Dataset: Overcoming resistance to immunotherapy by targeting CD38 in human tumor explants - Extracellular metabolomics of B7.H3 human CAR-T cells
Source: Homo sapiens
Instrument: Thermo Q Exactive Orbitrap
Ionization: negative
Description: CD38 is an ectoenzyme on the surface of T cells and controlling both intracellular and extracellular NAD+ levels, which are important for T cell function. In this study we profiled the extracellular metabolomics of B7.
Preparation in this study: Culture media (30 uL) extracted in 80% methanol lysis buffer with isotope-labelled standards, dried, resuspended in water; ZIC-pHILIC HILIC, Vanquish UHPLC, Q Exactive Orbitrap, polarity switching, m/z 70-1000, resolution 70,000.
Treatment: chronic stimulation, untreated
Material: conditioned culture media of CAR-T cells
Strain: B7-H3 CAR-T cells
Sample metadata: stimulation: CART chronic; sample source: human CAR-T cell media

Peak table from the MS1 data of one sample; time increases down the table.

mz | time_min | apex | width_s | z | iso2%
232.924 | 3.15 | 6.4e5 | 9 | - | -
205.035 | 3.15 | 4.3e5 | 22 | - | -
707.106 | 3.15 | 3.4e5 | 12 | 1 | -
79.957 | 3.15 | 3.4e5 | 18 | - | -
320.125 | 3.15 | 2.6e5 | 25 | - | -
353.078 | 3.17 | 1.0e6 | 14 | - | -
682.210 | 3.17 | 8.3e5 | 15 | - | -
415.023 | 3.17 | 6.8e5 | 15 | 1 | -
95.061 | 3.17 | 6.5e5 | 12 | - | -
245.092 | 3.17 | 5.5e5 | 18 | - | -
803.175 | 3.17 | 5.0e5 | 9 | 1 | 21
123.902 | 3.17 | 4.8e5 | 16 | - | -
353.013 | 3.17 | 4.2e5 | 14 | - | -
365.081 | 3.17 | 3.6e5 | 17 | - | -
95.025 | 3.17 | 3.1e5 | 12 | - | -
352.870 | 3.17 | 2.6e5 | 16 | - | -
178.027 | 3.17 | 2.6e5 | 18 | - | -
198.040 | 3.19 | 3.1e5 | 23 | - | -
328.151 | 3.20 | 1.5e6 | 30 | 1 | -
705.160 | 3.20 | 1.3e6 | 16 | 1 | -
88.264 | 3.20 | 6.3e5 | 9 | - | -
110.024 | 3.20 | 4.8e5 | 16 | - | -
177.018 | 3.20 | 4.1e5 | 17 | - | -
189.040 | 3.20 | 3.3e5 | 15 | - | -
285.025 | 3.20 | 3.3e5 | 14 | - | -
648.999 | 3.20 | 3.2e5 | 17 | 1 | -
176.038 | 3.22 | 1.3e6 | 23 | - | -
154.014 | 3.22 | 1.2e6 | 14 | - | -
391.004 | 3.22 | 6.5e5 | 18 | - | -
683.212 | 3.22 | 3.4e5 | 15 | 1 | -
665.145 | 3.22 | 2.6e5 | 13 | - | -
353.066 | 3.24 | 1.6e6 | 14 | 1 | -
189.067 | 3.26 | 1.2e6 | 30 | - | -
369.043 | 3.26 | 3.7e5 | 27 | - | -
83.014 | 3.28 | 1.7e6 | 9 | 1 | -
210.088 | 3.28 | 7.0e5 | 25 | - | -
226.017 | 3.28 | 4.0e5 | 14 | - | -
300.108 | 3.30 | 3.0e5 | 20 | - | -
192.048 | 3.32 | 2.8e6 | 5 | - | -
333.091 | 3.32 | 2.0e6 | 5 | 1 | -
